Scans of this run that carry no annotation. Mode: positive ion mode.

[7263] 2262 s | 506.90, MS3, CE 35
Ion m/z  abundance
245.06  27
311.03  19
432.30  21
452.45  38
458.07  100
485.60  17
491.51  18
492.15  17
495.02  98
497.75  92

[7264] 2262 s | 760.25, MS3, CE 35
Ion m/z  abundance
326.32  37
374.28  38
473.32  39
620.33  41
638.09  77
686.03  53
686.74  38
738.49  35
742.13  49
750.82  100

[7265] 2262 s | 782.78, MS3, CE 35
Ion m/z  abundance
447.91  4
654.10  6
701.01  5
730.61  7
733.97  23
739.99  100
745.06  11
746.70  4
771.37  20
773.32  5

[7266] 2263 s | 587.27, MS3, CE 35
Ion m/z  abundance
410.61  12
418.79  12
465.50  17
483.26  15
498.63  68
530.26  11
531.30  12
536.29  100
571.58  11
574.16  47

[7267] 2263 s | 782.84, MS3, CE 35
Ion m/z  abundance
654.23  13
694.59  10
725.15  11
730.60  10
734.44  15
739.93  100
740.55  38
767.58  9
770.77  14
773.50  15

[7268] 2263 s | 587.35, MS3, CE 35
Ion m/z  abundance
465.49  28
492.74  13
497.48  5
498.38  31
499.10  25
530.42  7
536.26  100
550.97  24
568.99  7
574.21  27

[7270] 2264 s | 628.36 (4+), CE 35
Ion m/z  abundance
498.52  9
536.27  18
582.95  8
587.26  53
692.95  15
730.67  19
782.81  100
1966.06  15
1994.52  10
1997.11  21

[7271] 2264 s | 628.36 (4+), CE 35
Ion m/z  abundance
536.23  15
583.05  8
587.33  45
617.28  7
693.12  13
730.73  22
782.88  100
1970.41  10
1980.43  8
1999.11  7

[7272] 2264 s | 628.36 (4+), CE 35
Ion m/z  abundance
536.17  17
587.21  57
617.34  7
692.94  16
730.59  26
746.96  6
776.91  6
782.70  100
1965.83  7
1987.75  12

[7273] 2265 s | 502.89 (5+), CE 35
Ion m/z  abundance
422.51  39
435.38  37
465.54  42
492.73  31
520.24  22
536.90  28
574.47  29
587.31  40
655.33  100
697.61  23

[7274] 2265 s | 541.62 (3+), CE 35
Ion m/z  abundance
492.78  22
497.55  98
500.96  36
506.86  71
690.20  43
702.95  29
703.57  16
738.67  47
759.49  100
760.10  52

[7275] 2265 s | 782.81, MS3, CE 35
Ion m/z  abundance
520.40  6
604.43  6
653.97  9
654.70  6
725.89  9
733.85  11
734.51  10
740.15  100
767.64  9
771.06  17

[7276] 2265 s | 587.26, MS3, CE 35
Ion m/z  abundance
370.88  10
410.35  8
465.46  26
489.20  23
498.38  40
503.48  8
521.00  7
536.21  100
550.89  7
574.19  9

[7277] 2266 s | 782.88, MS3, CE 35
Ion m/z  abundance
520.50  4
551.51  5
653.87  9
694.48  12
730.53  10
734.24  21
740.05  100
747.29  5
771.13  21
774.54  5

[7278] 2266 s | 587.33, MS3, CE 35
Ion m/z  abundance
465.41  11
466.02  10
492.59  18
498.43  71
530.28  11
536.23  100
537.04  12
551.20  18
574.28  30
574.90  21

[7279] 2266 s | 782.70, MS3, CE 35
Ion m/z  abundance
520.63  8
654.08  9
694.29  13
730.95  9
733.80  8
740.04  100
744.93  8
747.24  9
770.80  14
771.42  10

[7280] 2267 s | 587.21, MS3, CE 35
Ion m/z  abundance
418.82  8
465.38  15
492.36  11
498.53  60
526.85  12
530.21  14
536.26  100
551.22  7
574.04  43
578.58  15

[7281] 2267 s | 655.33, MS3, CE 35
Ion m/z  abundance
520.63  37
574.59  61
598.39  45
612.83  72
616.75  48
617.49  60
633.59  39
640.61  100
643.42  76
644.15  81

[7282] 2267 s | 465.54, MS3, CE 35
Ion m/z  abundance
248.96  13
355.11  12
370.47  25
430.38  15
444.65  17
450.71  71
453.19  12
453.84  100
454.49  13
455.98  52

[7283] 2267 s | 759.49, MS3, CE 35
Ion m/z  abundance
473.26  36
523.49  44
620.34  41
628.94  52
685.88  100
686.51  38
694.49  48
742.15  44
745.41  42
750.57  45

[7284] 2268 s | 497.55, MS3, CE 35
Ion m/z  abundance
245.02  12
334.38  20
354.79  7
436.55  15
442.75  8
448.63  100
480.51  25
482.03  11
486.14  12
490.13  7

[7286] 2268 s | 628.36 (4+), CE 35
Ion m/z  abundance
536.12  16
583.08  9
587.22  54
617.24  13
692.90  13
730.71  31
776.99  7
782.71  100
1958.68  9
1995.53  18

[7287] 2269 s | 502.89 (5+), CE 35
Ion m/z  abundance
422.48  56
435.41  62
465.49  65
492.62  48
520.24  46
536.27  45
587.31  88
649.61  53
655.19  100
1982.46  63

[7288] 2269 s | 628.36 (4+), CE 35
Ion m/z  abundance
498.68  8
536.18  14
583.05  11
587.42  46
617.38  9
692.94  11
730.78  21
782.84  100
1986.94  16
1994.91  7

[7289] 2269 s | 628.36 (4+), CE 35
Ion m/z  abundance
498.42  9
536.10  10
587.15  37
692.85  13
730.54  16
782.66  100
1978.56  16
1980.03  10
1990.00  11
1998.84  24

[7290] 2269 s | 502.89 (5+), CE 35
Ion m/z  abundance
422.52  46
435.45  44
465.43  43
520.10  33
587.24  44
655.30  100
1957.56  32
1974.84  51
1977.26  42
1989.01  61

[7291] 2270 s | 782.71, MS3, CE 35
Ion m/z  abundance
604.38  8
707.63  8
720.53  8
726.24  9
728.37  15
733.58  17
734.22  22
739.98  100
750.83  8
771.24  13

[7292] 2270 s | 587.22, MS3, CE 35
Ion m/z  abundance
422.25  11
465.56  9
483.36  10
489.12  9
498.62  67
520.47  14
530.42  18
536.14  100
551.20  8
574.46  13

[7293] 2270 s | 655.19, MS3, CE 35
Ion m/z  abundance
498.66  42
520.52  53
574.36  61
607.49  29
612.44  75
617.26  50
637.58  54
639.67  33
643.32  100
644.28  89

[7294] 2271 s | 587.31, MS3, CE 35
Ion m/z  abundance
371.29  10
419.33  15
465.85  17
492.89  16
493.99  21
497.50  15
498.42  100
499.15  10
530.13  14
536.24  96

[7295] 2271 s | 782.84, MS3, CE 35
Ion m/z  abundance
697.58  14
734.35  38
735.10  12
739.76  100
740.40  74
745.27  47
749.48  16
762.09  18
770.99  51
773.39  20

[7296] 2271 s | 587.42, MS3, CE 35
Ion m/z  abundance
371.01  11
465.32  13
484.08  8
497.45  12
498.56  52
526.92  21
536.19  100
555.23  19
574.43  64
578.98  9

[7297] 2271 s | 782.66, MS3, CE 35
Ion m/z  abundance
658.29  7
683.73  8
725.86  13
734.05  15
739.91  100
744.99  10
747.33  9
750.08  12
754.00  9
770.87  8

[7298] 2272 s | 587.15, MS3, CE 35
Ion m/z  abundance
493.50  6
498.51  55
500.44  6
530.43  5
536.09  100
574.25  8

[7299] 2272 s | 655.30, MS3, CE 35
Ion m/z  abundance
266.35  47
573.55  41
597.70  92
606.84  59
614.47  57
617.56  49
634.28  35
640.54  36
644.11  100
646.22  40

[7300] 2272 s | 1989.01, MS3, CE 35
Ion m/z  abundance
1898.07  17
1906.01  100
1935.54  19
1953.75  18
1962.20  25
1964.94  68
1973.21  30
1980.96  31
1982.44  18
1986.72  61

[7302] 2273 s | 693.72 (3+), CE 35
Ion m/z  abundance
612.68  26
641.03  17
644.44  21
650.45  100
682.39  14
683.20  12
918.36  34
974.90  11
1993.37  11
1996.40  33

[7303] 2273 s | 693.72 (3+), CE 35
Ion m/z  abundance
612.53  25
640.97  12
644.53  17
650.26  100
683.21  14
739.74  12
861.26  11
918.26  37
974.82  13
1990.60  10

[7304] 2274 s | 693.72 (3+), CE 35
Ion m/z  abundance
612.75  24
640.94  11
644.68  22
650.48  100
682.27  10
683.12  15
739.82  12
918.40  38
974.87  13
1789.87  8

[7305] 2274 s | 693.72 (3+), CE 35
Ion m/z  abundance
612.60  22
641.14  16
644.44  15
645.07  11
650.51  100
683.13  14
740.15  8
918.05  10
918.81  21
975.10  7

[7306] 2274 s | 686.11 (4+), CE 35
Ion m/z  abundance
499.37  19
605.67  29
654.30  41
673.64  23
722.50  36
723.17  49
796.30  19
844.57  86
845.24  100
1995.77  52

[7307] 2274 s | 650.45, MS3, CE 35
Ion m/z  abundance
447.66  58
456.80  49
519.43  28
604.82  33
612.65  45
617.42  27
635.36  40
638.46  61
639.13  34
640.98  100

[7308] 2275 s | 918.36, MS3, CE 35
Ion m/z  abundance
718.51  18
730.50  27
739.63  24
789.09  17
841.33  25
850.22  26
893.69  27
899.95  14
900.68  100
909.24  73

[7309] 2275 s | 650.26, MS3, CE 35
Ion m/z  abundance
456.54  44
471.34  38
519.69  84
551.20  19
604.65  62
606.60  100
612.48  58
633.05  36
635.35  52
638.54  89

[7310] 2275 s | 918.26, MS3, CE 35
Ion m/z  abundance
801.26  12
841.18  12
849.55  12
863.05  20
892.31  14
900.46  83
901.32  16
904.02  24
909.18  100
910.00  17

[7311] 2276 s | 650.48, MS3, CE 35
Ion m/z  abundance
447.60  46
456.64  62
604.59  90
606.35  45
613.01  40
617.18  34
634.60  41
635.33  58
638.74  100
641.04  41

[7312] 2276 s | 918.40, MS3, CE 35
Ion m/z  abundance
801.01  26
849.60  31
852.24  63
892.57  30
895.61  44
900.77  100
901.70  24
904.55  25
909.11  99
909.75  27

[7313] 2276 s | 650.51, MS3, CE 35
Ion m/z  abundance
447.60  85
456.19  37
519.71  100
604.64  98
605.35  49
617.04  79
629.96  33
635.09  64
638.47  79
640.82  57

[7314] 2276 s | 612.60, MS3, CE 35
Ion m/z  abundance
447.65  23
530.52  32
532.18  52
560.06  48
569.12  100
574.50  57
597.71  91
601.27  78
602.21  39
603.54  54

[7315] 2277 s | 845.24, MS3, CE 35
Ion m/z  abundance
564.48  68
574.34  36
673.50  38
691.43  48
692.58  37
722.58  48
823.54  38
826.80  47
827.96  47
836.08  100

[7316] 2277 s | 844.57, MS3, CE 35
Ion m/z  abundance
499.67  34
546.32  23
593.34  25
679.22  24
692.09  18
821.30  25
824.54  16
826.40  18
827.31  22
835.80  100

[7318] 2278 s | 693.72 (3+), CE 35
Ion m/z  abundance
606.96  8
612.68  25
641.06  15
644.73  13
650.41  100
682.51  15
683.53  9
739.73  10
918.35  26
974.86  8

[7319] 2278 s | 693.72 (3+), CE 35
Ion m/z  abundance
612.59  25
640.89  13
644.51  30
650.32  100
682.19  10
683.21  23
739.69  17
861.37  9
918.27  38
974.78  21

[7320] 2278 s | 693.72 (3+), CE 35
Ion m/z  abundance
612.67  24
641.05  10
644.38  12
650.44  100
682.30  9
683.20  14
739.77  12
918.33  25
919.15  5
974.86  13

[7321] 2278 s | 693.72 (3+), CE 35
Ion m/z  abundance
607.06  7
612.94  20
641.05  13
644.69  21
650.48  100
682.87  13
739.80  11
861.35  7
918.38  25
974.97  9

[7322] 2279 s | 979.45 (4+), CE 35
Ion m/z  abundance
906.36  30
989.46  22
1057.21  85
1062.54  13
1111.15  100
1154.13  20
1159.47  16
1208.20  50
1256.45  9
1941.12  27

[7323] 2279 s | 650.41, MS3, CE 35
Ion m/z  abundance
456.20  23
519.34  38
574.59  34
604.75  100
612.27  43
612.96  20
629.34  21
635.16  47
638.42  47
639.27  20

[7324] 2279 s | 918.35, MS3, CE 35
Ion m/z  abundance
675.06  12
845.54  26
852.03  29
893.73  11
895.06  10
900.86  100
901.80  20
904.20  24
909.25  71
910.05  13

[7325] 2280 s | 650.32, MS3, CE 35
Ion m/z  abundance
447.38  47
519.55  55
568.44  32
604.68  62
606.83  63
612.25  82
612.86  50
635.13  75
638.63  100
640.98  43

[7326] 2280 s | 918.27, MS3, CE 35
Ion m/z  abundance
683.65  16
800.70  11
832.25  16
849.30  20
852.27  23
894.85  14
896.16  27
900.44  36
901.28  54
909.19  100

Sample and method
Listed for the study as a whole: food metagenome, blank sample
Instrument: LTQ-FT (Thermo Fisher Scientific)
Run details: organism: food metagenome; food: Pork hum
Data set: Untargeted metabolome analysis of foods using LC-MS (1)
